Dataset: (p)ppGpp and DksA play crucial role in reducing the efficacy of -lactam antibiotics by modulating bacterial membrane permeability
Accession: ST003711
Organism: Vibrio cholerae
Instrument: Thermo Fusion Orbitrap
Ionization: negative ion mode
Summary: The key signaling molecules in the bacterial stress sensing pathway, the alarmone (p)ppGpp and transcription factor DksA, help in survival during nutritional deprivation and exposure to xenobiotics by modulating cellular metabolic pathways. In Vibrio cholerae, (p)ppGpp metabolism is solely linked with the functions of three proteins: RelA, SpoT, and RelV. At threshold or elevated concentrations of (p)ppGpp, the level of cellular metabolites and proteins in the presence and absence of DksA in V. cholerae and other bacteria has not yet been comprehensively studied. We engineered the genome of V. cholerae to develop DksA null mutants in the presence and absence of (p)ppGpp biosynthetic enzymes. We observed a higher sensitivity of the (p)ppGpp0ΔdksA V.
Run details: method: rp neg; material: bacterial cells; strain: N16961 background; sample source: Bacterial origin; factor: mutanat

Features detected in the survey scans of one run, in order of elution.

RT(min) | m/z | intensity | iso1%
5.13 | 325.0924 | 1.7e4 | -
5.13 | 547.8570 | 2.6e3 | -
5.15 | 532.2628 | 3.8e4 | -
5.15 | 121.0293 | 2.2e4 | -
5.15 | 171.0121 | 1.5e4 | -
5.15 | 323.0888 | 1.3e4 | -
5.15 | 579.7449 | 1.1e4 | -
5.15 | 209.0092 | 6.9e3 | -
5.15 | 270.9710 | 4.2e3 | -
5.15 | 112.0232 | 3.3e3 | -
5.15 | 200.9980 | 3.1e3 | -
5.18 | 217.0153 | 2.0e4 | -
5.18 | 91.2345 | 6.4e3 | -
5.18 | 244.9855 | 4.1e3 | -
5.18 | 334.9974 | 3.9e3 | -
5.18 | 95.0249 | 3.3e3 | -
5.18 | 142.9749 | 3.1e3 | -
5.21 | 330.2037 | 1.3e4 | -
5.21 | 295.1276 | 6.5e3 | -
5.21 | 169.0506 | 3.9e3 | -
5.21 | 281.8540 | 3.8e3 | -
5.21 | 289.9344 | 3.3e3 | -
5.21 | 85.0293 | 3.3e3 | -
5.21 | 242.8876 | 3.0e3 | -
5.24 | 253.8270 | 4.6e3 | -
5.24 | 173.1182 | 4.5e3 | -
5.24 | 562.0412 | 3.0e3 | -
5.24 | 150.9467 | 2.5e3 | -
5.27 | 117.0556 | 3.5e4 | -
5.27 | 750.2107 | 3.4e4 | 28
5.27 | 300.1930 | 3.0e4 | -
5.27 | 783.8182 | 1.5e4 | -
5.27 | 267.0100 | 4.0e3 | -
5.27 | 179.9811 | 3.8e3 | -
5.30 | 329.1105 | 3.1e4 | -
5.30 | 144.0665 | 1.4e4 | -
5.30 | 403.5559 | 9.0e3 | -
5.30 | 139.0399 | 4.4e3 | -
5.30 | 510.8816 | 3.0e3 | -
5.33 | 91.0144 | 1.7e4 | -
5.33 | 83.0500 | 5.5e3 | -
5.33 | 88.9879 | 3.9e3 | -
5.33 | 123.9463 | 3.3e3 | -
5.33 | 181.0717 | 3.1e3 | -
5.36 | 276.0549 | 1.1e4 | -
5.36 | 196.0107 | 6.5e3 | -
5.36 | 174.8286 | 5.1e3 | -
5.36 | 113.9260 | 4.0e3 | -
5.36 | 122.8940 | 3.9e3 | -
5.39 | 292.1305 | 7.1e3 | -
5.39 | 507.8760 | 5.2e3 | -
5.39 | 111.0086 | 5.2e3 | -
5.39 | 156.0302 | 3.3e3 | -
5.39 | 617.2245 | 3.2e3 | -
5.39 | 123.0198 | 3.2e3 | -
5.42 | 339.0577 | 1.9e4 | -
5.42 | 91.0141 | 1.7e4 | -
5.42 | 198.9364 | 5.0e3 | -
5.42 | 313.8807 | 4.3e3 | -
5.42 | 456.8617 | 4.0e3 | -
5.42 | 155.0349 | 3.4e3 | -
5.42 | 191.9301 | 3.1e3 | -
5.42 | 113.0002 | 3.0e3 | -
5.42 | 193.9520 | 2.9e3 | -
5.45 | 227.1038 | 2.8e4 | -
5.45 | 174.8279 | 5.4e3 | -
5.45 | 100.0038 | 4.9e3 | -
5.45 | 127.0012 | 4.9e3 | -
5.45 | 270.9710 | 4.2e3 | -
5.45 | 599.8713 | 4.2e3 | -
5.45 | 543.8249 | 3.7e3 | -
5.45 | 240.9111 | 3.2e3 | -
5.48 | 188.9331 | 8.1e3 | -
5.48 | 384.0423 | 7.5e3 | -
5.48 | 328.1881 | 4.9e3 | -
5.48 | 385.8738 | 4.8e3 | -
5.48 | 420.8414 | 4.7e3 | -
5.48 | 486.9037 | 4.3e3 | -
5.48 | 223.9629 | 4.0e3 | -
5.48 | 154.9327 | 3.5e3 | -
5.48 | 146.9441 | 3.4e3 | -
5.48 | 357.8731 | 2.8e3 | -
5.48 | 112.9708 | 2.6e3 | -
5.51 | 230.9559 | 2.2e4 | -
5.51 | 375.8781 | 1.4e4 | -
5.51 | 401.8526 | 4.4e3 | -
5.51 | 475.8375 | 4.3e3 | -
5.51 | 317.8925 | 4.2e3 | -
5.51 | 480.8864 | 4.0e3 | -
5.51 | 233.8612 | 3.8e3 | -
5.51 | 344.9115 | 3.7e3 | -
5.51 | 413.8815 | 3.3e3 | -
5.51 | 201.1132 | 3.1e3 | -
5.54 | 748.1950 | 2.2e4 | 42
5.54 | 90.9923 | 1.1e4 | -
5.54 | 770.1771 | 1.0e4 | -
5.54 | 136.8629 | 9.1e3 | -
5.54 | 195.8552 | 6.2e3 | -
5.54 | 330.8995 | 4.3e3 | -
5.54 | 598.8542 | 4.1e3 | -
5.54 | 289.9345 | 2.9e3 | -
5.57 | 130.9440 | 2.9e4 | -
5.57 | 558.0547 | 2.2e4 | -
5.57 | 90.9930 | 1.7e4 | -
5.57 | 316.1516 | 1.3e4 | -
5.57 | 346.1623 | 9.5e3 | -
5.57 | 195.8108 | 5.7e3 | -
5.57 | 150.9986 | 4.2e3 | -
5.57 | 237.9078 | 4.0e3 | -
5.57 | 235.9088 | 3.4e3 | -
5.57 | 508.8769 | 3.3e3 | -
5.57 | 367.9185 | 3.2e3 | -
5.57 | 576.8640 | 3.1e3 | -
5.60 | 100.9334 | 3.2e4 | -
5.60 | 90.9953 | 1.2e4 | -
5.60 | 196.0050 | 8.6e3 | -
5.60 | 147.9700 | 4.3e3 | -
5.60 | 174.8289 | 4.1e3 | -
5.60 | 159.9862 | 3.4e3 | -
5.63 | 342.0879 | 2.8e4 | -
5.63 | 818.8352 | 2.6e4 | -
5.63 | 91.0140 | 1.8e4 | -
5.63 | 330.1672 | 1.1e4 | -
5.63 | 172.0073 | 1.0e4 | -
5.63 | 101.0065 | 4.1e3 | -
5.63 | 262.9119 | 3.5e3 | -
5.63 | 143.8650 | 3.3e3 | -
5.66 | 383.0524 | 6.1e3 | -
5.66 | 365.8879 | 5.8e3 | -
5.66 | 507.8760 | 5.6e3 | -
5.66 | 211.9146 | 3.7e3 | -
5.66 | 204.9246 | 3.5e3 | -
5.69 | 360.1779 | 1.4e4 | -
5.69 | 421.8837 | 6.6e3 | -
5.69 | 392.8686 | 6.4e3 | -
5.69 | 144.9432 | 5.4e3 | -
5.69 | 221.9029 | 5.3e3 | -
5.69 | 245.8949 | 4.2e3 | -
5.69 | 146.9877 | 3.9e3 | -
5.69 | 219.8626 | 3.1e3 | -
5.69 | 91.0296 | 3.0e3 | -
5.72 | 211.9181 | 9.3e3 | -
5.72 | 388.8741 | 4.5e3 | -
5.72 | 151.0399 | 4.2e3 | -
5.72 | 303.8963 | 3.6e3 | -
5.72 | 565.0484 | 3.3e3 | -
5.72 | 123.0198 | 2.9e3 | -
5.72 | 112.0402 | 2.5e3 | -
5.75 | 222.9836 | 4.1e3 | -
5.75 | 547.8569 | 3.8e3 | -
5.75 | 118.9924 | 3.7e3 | -
5.75 | 181.9766 | 3.6e3 | -
5.78 | 298.1774 | 2.0e4 | -
5.78 | 173.1182 | 4.8e3 | -
5.78 | 214.9534 | 4.6e3 | -
5.78 | 375.8439 | 4.2e3 | -
5.81 | 790.0666 | 2.9e4 | 29
5.81 | 112.9991 | 1.7e4 | -
5.81 | 808.0769 | 1.6e4 | 26
5.81 | 367.9067 | 5.7e3 | -
5.81 | 324.9428 | 4.4e3 | -
5.81 | 365.8494 | 3.9e3 | -
5.81 | 233.0043 | 3.2e3 | -
5.81 | 113.0003 | 3.0e3 | -
5.81 | 160.8436 | 3.0e3 | -
5.84 | 502.2523 | 2.7e4 | -
5.84 | 394.5296 | 2.3e4 | -
5.84 | 312.1931 | 1.1e4 | -
5.84 | 284.1619 | 5.9e3 | -
5.84 | 456.8618 | 3.8e3 | -
5.84 | 315.8777 | 2.8e3 | -
5.84 | 424.9115 | 2.8e3 | -
5.87 | 472.2418 | 5.9e3 | -
5.87 | 417.8998 | 3.9e3 | -
5.87 | 452.8501 | 2.9e3 | -
5.90 | 698.2182 | 2.0e4 | -
5.90 | 348.6055 | 1.2e4 | -
5.90 | 119.9074 | 5.4e3 | -
5.90 | 216.8803 | 4.1e3 | -
5.90 | 217.9525 | 3.4e3 | -
5.90 | 185.1183 | 3.3e3 | -
5.90 | 250.1450 | 3.0e3 | -
5.92 | 409.0086 | 2.1e4 | -
5.92 | 358.0118 | 2.0e4 | -
5.92 | 302.9912 | 4.3e3 | -
5.92 | 344.9115 | 3.8e3 | -
5.92 | 320.8645 | 3.5e3 | -
5.92 | 122.8940 | 3.0e3 | -
5.92 | 74.0246 | 2.8e3 | -
5.95 | 114.9896 | 7.3e3 | -
5.95 | 179.0349 | 4.4e3 | -
5.95 | 161.8498 | 3.8e3 | -
5.95 | 159.8785 | 3.4e3 | -
5.98 | 91.0143 | 1.8e4 | -
5.98 | 169.0869 | 3.8e3 | -
5.98 | 186.9824 | 3.3e3 | -
5.98 | 536.8846 | 3.2e3 | -
6.01 | 146.9614 | 1.9e4 | -
6.01 | 269.0669 | 1.8e4 | -
6.01 | 102.9486 | 1.0e4 | -
